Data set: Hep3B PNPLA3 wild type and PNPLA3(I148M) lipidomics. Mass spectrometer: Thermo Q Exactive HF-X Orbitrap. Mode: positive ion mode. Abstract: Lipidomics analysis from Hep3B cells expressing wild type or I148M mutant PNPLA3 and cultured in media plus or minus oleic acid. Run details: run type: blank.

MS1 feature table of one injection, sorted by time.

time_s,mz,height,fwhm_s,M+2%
1477,1043.949,1.0e5,11,-
1477,268.175,9.9e4,6,-
1478,717.556,1.9e5,222,-
1478,609.525,1.7e5,62,-
1478,1041.928,1.6e5,73,-
1478,685.436,1.5e5,12,-
1478,341.267,1.3e5,30,-
1478,212.136,1.2e5,10,-
1478,305.268,1.2e5,9,-
1478,407.425,1.2e5,8,-
1478,272.258,1.1e5,11,-
1478,203.059,1.0e5,11,-
1478,287.081,9.9e4,6,-
1478,263.117,9.8e4,8,-
1479,965.864,1.8e5,26,-
1479,1007.863,1.5e5,50,-
1479,270.243,1.5e5,23,-
1479,224.149,1.3e5,23,-
1479,538.509,1.3e5,17,-
1479,327.252,1.3e5,10,-
1479,284.910,1.1e5,9,-
1479,630.622,1.1e5,16,-
1479,424.896,9.9e4,7,-
1480,307.225,1.8e5,48,-
1480,696.220,1.7e5,26,-
1480,537.431,1.6e5,66,-
1480,287.125,1.3e5,25,-
1480,605.604,1.3e5,13,-
1480,352.321,1.2e5,19,-
1480,558.421,1.2e5,6,-
1480,591.564,1.1e5,12,-
1480,229.105,1.1e5,6,-
1480,707.635,1.1e5,18,-
1481,580.518,1.2e5,10,-
1481,377.326,1.0e5,4,-
1482,389.251,1.4e5,5,-
1482,815.779,1.1e5,7,-
1482,260.186,1.1e5,5,-
1482,485.290,1.1e5,17,-
1483,266.138,1.4e5,27,-
1483,622.604,1.2e5,4,-
1483,691.641,1.1e5,5,-
1483,682.487,1.6e5,63,-
1483,309.204,1.6e5,33,-
1483,293.210,1.5e5,23,-
1483,848.630,1.4e5,11,-
1483,757.693,1.2e5,13,-
1484,737.510,1.9e5,85,-
1484,280.263,1.6e5,51,-
1484,409.199,1.3e5,29,-
1484,609.564,1.3e5,17,-
1484,267.232,1.1e5,8,-
1484,237.185,1.1e5,12,-
1485,338.217,1.5e5,7,-
1485,314.269,1.3e5,11,-
1485,717.668,1.0e5,8,-
1485,272.222,1.0e5,7,-
1486,497.441,1.2e5,14,-
1487,341.316,1.7e5,197,-
1487,299.222,1.6e5,33,-
1487,637.557,1.5e5,13,-
1487,987.889,1.3e5,21,-
1487,741.578,1.2e5,7,-
1487,999.877,1.1e5,10,-
1487,719.617,1.1e5,4,-
1487,310.311,1.0e5,7,-
1487,574.559,1.0e5,7,-
1487,408.332,9.4e4,7,-
1488,451.451,1.4e5,15,-
1488,308.279,1.3e5,8,-
1488,908.973,1.2e5,14,-
1489,777.577,1.8e5,16,-
1489,581.494,1.6e5,42,-
1489,696.221,1.4e5,9,-
1489,736.542,1.3e5,5,-
1489,587.550,1.3e5,17,-
1489,218.108,1.2e5,10,-
1489,762.699,1.2e5,15,-
1489,258.206,1.2e5,11,-
1489,742.682,1.1e5,15,-
1489,225.196,1.1e5,20,-
1489,336.326,1.0e5,9,-
1489,341.109,1.0e5,5,-
1490,386.196,1.7e5,42,-
1490,552.244,1.4e5,11,-
1490,966.041,1.2e5,7,-
1490,294.148,1.2e5,16,-
1490,485.290,1.1e5,11,-
1490,244.154,8.8e4,9,-
1490,966.867,1.6e5,11,-
1490,209.154,1.4e5,23,-
1490,313.236,1.4e5,21,-
1490,322.272,1.3e5,14,-
1490,423.419,1.3e5,11,-
1490,213.148,1.2e5,31,-
1490,761.583,1.2e5,10,-
1490,994.072,1.2e5,12,-
1490,289.180,1.0e5,8,-
1491,577.513,1.8e5,23,-
1491,218.139,1.4e5,22,-
